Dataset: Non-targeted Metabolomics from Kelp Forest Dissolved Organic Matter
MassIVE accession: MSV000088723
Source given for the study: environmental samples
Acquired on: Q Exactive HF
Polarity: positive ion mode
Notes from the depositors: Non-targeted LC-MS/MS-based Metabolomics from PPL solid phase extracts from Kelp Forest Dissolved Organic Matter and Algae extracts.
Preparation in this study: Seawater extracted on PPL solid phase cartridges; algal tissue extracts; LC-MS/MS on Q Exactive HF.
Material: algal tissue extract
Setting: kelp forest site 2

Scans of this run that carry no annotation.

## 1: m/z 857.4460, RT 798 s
strong (>30%): 555.2211 629.2374 857.4459
medium (5-30%): 270.9861 273.1815 329.0272 347.1958
weak (<5%): 62.9826 86.0968 125.9361 146.9820 168.9542 184.0747 198.9650 228.9772 286.9803 288.9983 303.3242 416.9344 555.1221 567.4388 594.6838

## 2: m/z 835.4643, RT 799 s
strong (>30%): 609.4496
medium (5-30%): 184.0734 218.1747 218.1998 303.3291 325.2352 399.2519 609.3445 609.5613 835.4532
weak (<5%): 95.0857 254.1789 325.2145 617.7787

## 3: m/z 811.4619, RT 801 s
strong (>30%): 184.0733 329.0270 555.2207 583.2526 811.4608
medium (5-30%): 86.0970 120.9665 164.0089 185.0771 217.7871 270.9865 288.9982 670.4887
weak (<5%): 57.9162 60.0815 124.9999 198.9647 273.1797 286.9827 301.2133 303.3241 534.9578

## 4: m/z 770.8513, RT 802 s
strong (>30%): 90.9771 158.9643 226.9519
medium (5-30%): 303.3389 362.9284
weak (<5%): 65.8996 157.0257 294.9370 303.3031

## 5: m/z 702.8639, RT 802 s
strong (>30%): 90.9771 158.9642 226.9516
medium (5-30%): 184.0730 362.9260
weak (<5%): 50.9023 89.0600 224.8992

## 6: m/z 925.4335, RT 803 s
strong (>30%): 555.2218 857.4458
medium (5-30%): 270.9861 303.3440 329.0272 347.1965 629.2340 857.2625
weak (<5%): 73.0344

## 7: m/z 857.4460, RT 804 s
strong (>30%): 329.0286 555.2216 629.2368 857.4459
medium (5-30%): 146.9821 270.9865 347.1960
weak (<5%): 62.9824 86.0465 86.0967 106.1416 168.9548 198.9646 208.9683 219.0899 223.8126 273.1804 286.9839 288.9980 514.4899

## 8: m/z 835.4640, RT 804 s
strong (>30%): 609.4479
medium (5-30%): 86.0970 127.0056 184.0728 242.8855 285.2427 325.2121 396.4444 399.2506 567.5673 581.2366 835.4601

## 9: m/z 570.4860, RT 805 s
strong (>30%): 570.4854
medium (5-30%): 89.0320 89.0601 218.0727 303.3396

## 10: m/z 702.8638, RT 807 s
strong (>30%): 90.9771 158.9640 226.9515
medium (5-30%): 184.0733 226.9762 303.3333 362.9269
weak (<5%): 86.0974 127.9240 238.1010

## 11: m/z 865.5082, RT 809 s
strong (>30%): 583.2530 609.2687 865.5117
medium (5-30%): 86.0967 270.9859 303.3194 327.2271 329.0284 483.4213

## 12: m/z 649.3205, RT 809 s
strong (>30%): 649.3215
medium (5-30%): 529.3698
weak (<5%): 119.0791 142.9387 193.0499 207.9479 339.9168 401.9686 495.8460

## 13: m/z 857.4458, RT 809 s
strong (>30%): 329.0274 555.2205 857.4468
medium (5-30%): 86.0971 146.9818 184.0734 270.9852 347.1978 567.4404 629.2359
weak (<5%): 61.9465 198.9639 218.0670 223.8014 328.8201 479.7458 565.8821

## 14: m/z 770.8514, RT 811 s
strong (>30%): 90.9771 158.9641 226.9515
medium (5-30%): 362.9265
weak (<5%): 74.0970 86.0963 184.0732 294.9402 531.6830

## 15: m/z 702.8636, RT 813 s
strong (>30%): 90.9771 158.9642 226.9515
medium (5-30%): 184.0730
weak (<5%): 62.9822 89.0598 105.9939 294.9381 362.9272 425.8862

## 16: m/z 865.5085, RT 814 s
strong (>30%): 583.2520 609.2697 865.5105
medium (5-30%): 198.9634 270.9855 301.2108 329.0274
weak (<5%): 228.9769

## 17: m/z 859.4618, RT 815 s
strong (>30%): 859.4601
medium (5-30%): 270.9852 329.0276 555.2205 583.2546 631.2524
weak (<5%): 62.9826 118.9195 146.9827 150.9349 168.9547 182.9706 198.9657 223.8175 228.9778 273.1822 288.9986 315.9580 321.1761 557.2209 603.2220 674.4272

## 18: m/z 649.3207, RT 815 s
strong (>30%): 649.3226
medium (5-30%): 303.3368 529.3704
weak (<5%): 461.8780

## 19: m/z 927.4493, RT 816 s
strong (>30%): 859.4609
medium (5-30%): 270.9852 329.0273 555.2192 583.2489 631.2461
weak (<5%): 125.8807 225.0655 319.7183 527.9511

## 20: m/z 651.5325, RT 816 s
strong (>30%): 651.5320
medium (5-30%): 84.0271 164.0639 282.9283 303.3136 357.1482 357.9709

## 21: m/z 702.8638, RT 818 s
strong (>30%): 90.9771 158.9642 226.9515
medium (5-30%): 184.0727 303.3482 362.9279
weak (<5%): 58.0717 69.0643 74.0966 89.0601 151.9691 214.1339

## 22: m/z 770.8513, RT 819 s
strong (>30%): 90.9772 158.9643 226.9516
medium (5-30%): 362.9262
weak (<5%): 63.8835 226.9716 294.9372 593.5085

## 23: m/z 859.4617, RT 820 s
strong (>30%): 859.4615
medium (5-30%): 270.9860 303.3139 329.0278 555.2214 583.2599 603.2215 631.2551
weak (<5%): 150.8418 168.9539 189.1485 228.9755 241.2478 288.9971 468.3403 581.8324 680.6370

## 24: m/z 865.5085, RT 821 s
strong (>30%): 329.0282 583.2515 609.2686 865.5069
medium (5-30%): 270.9860 288.9972 301.2097 303.3384 327.2267
weak (<5%): 134.9818 463.0981

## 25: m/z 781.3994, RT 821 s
strong (>30%): 184.0734 781.3991
medium (5-30%): 60.0815 86.0969 124.9999 129.9876 185.0768 661.4472
weak (<5%): 90.9774 102.9101 146.9826 265.9626 304.9749 494.5775 544.2932

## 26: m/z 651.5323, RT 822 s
strong (>30%): 651.5307
medium (5-30%): 218.1949 531.3755
weak (<5%): 99.9389 175.0609 277.9211 336.2880 471.3383 529.3704

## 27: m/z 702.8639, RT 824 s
strong (>30%): 90.9772 158.9642 226.9514
medium (5-30%): 184.0731 362.9247
weak (<5%): 86.0965 240.0599 267.8620 303.3262 386.1108

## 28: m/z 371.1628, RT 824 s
strong (>30%): 371.1622
weak (<5%): 61.9236 72.0918 93.9634 126.9662 223.8812

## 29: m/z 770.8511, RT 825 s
strong (>30%): 90.9771 158.9641 226.9517
medium (5-30%): 216.9194 303.3316 362.9278
weak (<5%): 74.0970 177.1025 346.3387 378.8435 400.0862

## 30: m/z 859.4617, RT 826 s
strong (>30%): 859.4610
medium (5-30%): 270.9861 303.3486 329.0275 555.2191 583.2531 603.2238 631.2528
weak (<5%): 168.9540 275.8947 303.3092 341.9057 792.0825

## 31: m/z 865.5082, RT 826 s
strong (>30%): 583.2530 609.2695 865.5093
medium (5-30%): 270.9864 288.9962 301.2140 303.3432 329.0277 533.2533 592.2719 593.2762
weak (<5%): 70.0817 81.8941 198.9643 280.9063 327.2258 603.8238 609.3815 687.6714 832.7071

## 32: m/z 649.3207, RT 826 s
strong (>30%): 649.3224
medium (5-30%): 529.3705
weak (<5%): 305.7947 375.3515

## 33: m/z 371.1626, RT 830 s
strong (>30%): 371.1619
medium (5-30%): 63.0604 77.9383 247.2371
weak (<5%): 67.0091 70.8931 136.9864

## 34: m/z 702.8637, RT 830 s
strong (>30%): 90.9771 158.9642 226.9515
medium (5-30%): 184.0740 362.9254
weak (<5%): 55.0695 62.0881 74.8897 85.9578 89.0599 226.9263 294.9406 306.9066

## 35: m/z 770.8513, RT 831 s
strong (>30%): 90.9772 158.9641 226.9516
medium (5-30%): 74.0968 362.9245
weak (<5%): 85.9606 173.1953 184.0725 226.9717 294.9387 467.5710 766.5145

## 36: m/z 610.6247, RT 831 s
strong (>30%): 281.2952 282.2791
medium (5-30%): 74.0969 299.3049 303.3133 303.3469 537.5356
weak (<5%): 57.0704 65.0080 129.1696 282.3146

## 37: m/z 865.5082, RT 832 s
strong (>30%): 329.0275 533.2544 583.2523 609.2684 865.5097
medium (5-30%): 270.9871 286.9824 288.9962 301.2109 303.3170 459.2218 460.2271 592.2703 593.2773
weak (<5%): 125.9357 168.9549 198.9654 228.9769 327.2288 473.2381 797.4482

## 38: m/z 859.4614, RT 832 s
strong (>30%): 859.4607
medium (5-30%): 228.9758 270.9859 303.3159 303.3513 329.0279 555.2209 583.2527 603.2219 631.2480
weak (<5%): 62.9824 84.8670 168.9541 283.9545 306.8338 400.0892 499.9065 612.1582

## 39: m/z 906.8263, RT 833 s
strong (>30%): 90.9771 158.9642 226.9514 362.9273
medium (5-30%): 74.0969 294.9389 394.8969 430.9162
weak (<5%): 246.2271

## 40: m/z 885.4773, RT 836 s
strong (>30%): 329.0277 583.2521 629.2375 885.4761
medium (5-30%): 270.9855 288.9965 347.1969
weak (<5%): 112.0312 168.9553 176.0045 182.9703 198.9646 228.9764 286.9807 301.2129 303.3249 583.1740

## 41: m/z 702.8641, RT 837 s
strong (>30%): 90.9771 158.9642 226.9515
medium (5-30%): 184.0734 362.9269
weak (<5%): 86.0969 124.9999 294.9387

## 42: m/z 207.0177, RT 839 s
strong (>30%): 115.9643 133.9747
medium (5-30%): 116.9722 156.9907 184.0016
weak (<5%): 84.9463 102.9567 138.9800 142.9751 165.9911 207.0177

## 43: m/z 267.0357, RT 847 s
strong (>30%): 73.0474 91.0579 229.0013 252.9839 265.0198
medium (5-30%): 225.0423 227.0221 247.0127 251.0033 267.0349

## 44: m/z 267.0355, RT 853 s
strong (>30%): 73.0474 91.0578 229.0015
medium (5-30%): 225.0421 227.0222 247.0117 248.9875 251.0042 252.9829 265.0196 267.0349
weak (<5%): 60.0828 61.0110 75.0267 91.1151 114.0733 117.9948 179.1302 182.0874 209.0115 211.0266 240.9448

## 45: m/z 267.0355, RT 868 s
strong (>30%): 73.0474 91.0579 229.0016
medium (5-30%): 225.0430 227.0230 247.0113 248.9886 251.0059 252.9833 265.0195 267.0356
weak (<5%): 61.0111 68.9495 75.0267 77.0423 105.9985 114.0739 192.9830 198.1595 211.0276 254.9625

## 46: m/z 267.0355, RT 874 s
strong (>30%): 73.0474 91.0578 229.0016
medium (5-30%): 227.0219 247.0122 248.9898 251.0048 252.9836 265.0193 267.0346
weak (<5%): 54.0672 61.0112 62.9533 108.0488 114.0732 211.0276 225.0426 230.8823 250.9675

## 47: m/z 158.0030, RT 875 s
strong (>30%): 97.0081 106.9923 125.0027
medium (5-30%): 78.9976 148.0187
weak (<5%): 57.0342 58.0658 63.0028 70.0658 72.0815 74.0607 98.0603 100.0761 113.0600 116.0709 120.0236 130.0079 153.0338

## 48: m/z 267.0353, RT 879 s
strong (>30%): 73.0474 91.0579 229.0014
medium (5-30%): 211.0285 225.0434 227.0224 247.0130 251.0047 252.9838 265.0196 267.0352
weak (<5%): 61.0112 75.0266 99.0633 114.0738 192.9834 209.0103 210.9910 221.0182 240.9476 248.9898 250.9688

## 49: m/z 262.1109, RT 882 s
strong (>30%): 73.0474 91.0578 239.0951
medium (5-30%): 110.0990 202.1077 219.8997 221.0844 239.0699
weak (<5%): 110.0369 200.9810

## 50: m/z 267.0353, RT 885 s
strong (>30%): 73.0474 91.0578 229.0014
medium (5-30%): 211.0274 225.0428 227.0226 247.0125 251.0048 252.9832 265.0196 267.0354
weak (<5%): 59.0318 61.0111 75.0267 114.0737 192.9819 221.0122 221.0334 223.0282 248.9888 250.9697 254.9614

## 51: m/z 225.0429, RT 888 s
strong (>30%): 225.0427
medium (5-30%): 211.0085
weak (<5%): 87.0330 91.0574 220.7677 220.7874

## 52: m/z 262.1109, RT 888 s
strong (>30%): 73.0474 91.0579 239.0950
medium (5-30%): 221.0833
weak (<5%): 139.9874 223.9680 239.1231

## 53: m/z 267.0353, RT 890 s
strong (>30%): 73.0474 91.0579 229.0015
medium (5-30%): 211.0266 225.0426 227.0223 247.0126 251.0041 252.9832 265.0201 267.0353
weak (<5%): 61.0110 75.0268 114.0737 192.9827 210.9903 240.9467 248.9901 250.9681 251.9763 254.9610 265.0516

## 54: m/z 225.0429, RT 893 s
strong (>30%): 225.0425
weak (<5%): 70.0647 91.0578 93.0544 211.0083 221.9966

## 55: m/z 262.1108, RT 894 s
strong (>30%): 73.0474 91.0578 239.0949
medium (5-30%): 221.0857
weak (<5%): 66.0294 106.9659 110.1293 180.9366

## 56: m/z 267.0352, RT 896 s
strong (>30%): 73.0474 91.0578 229.0013
medium (5-30%): 211.0267 217.8642 225.0424 227.0221 247.0120 251.0050 252.9831 265.0196 267.0355
weak (<5%): 61.0115 75.0274 114.0745 209.0122 210.9920 223.0275 240.9462 248.9898 250.9702 253.0117

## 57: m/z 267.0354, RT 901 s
strong (>30%): 73.0474 91.0579 229.0016
medium (5-30%): 114.0734 211.0269 225.0433 227.0223 247.0146 248.9880 251.0041 252.9832 265.0193 267.0351
weak (<5%): 59.0317 75.0266 210.9906 218.7557 223.0276 240.9468 250.9745 251.9767 254.9613

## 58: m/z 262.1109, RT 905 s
strong (>30%): 73.0474 91.0579 239.0951
medium (5-30%): 221.0849

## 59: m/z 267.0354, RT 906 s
strong (>30%): 73.0474 91.0579 229.0015
medium (5-30%): 211.0268 225.0422 227.0226 247.0128 251.0045 252.9834 265.0197 267.0354
weak (<5%): 59.0323 61.0117 75.0271 114.0745 209.0127 210.9914 223.0272 240.9471 248.9897 250.9711 253.0115

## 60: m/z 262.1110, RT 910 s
strong (>30%): 73.0474 91.0579 239.0949
medium (5-30%): 221.0849
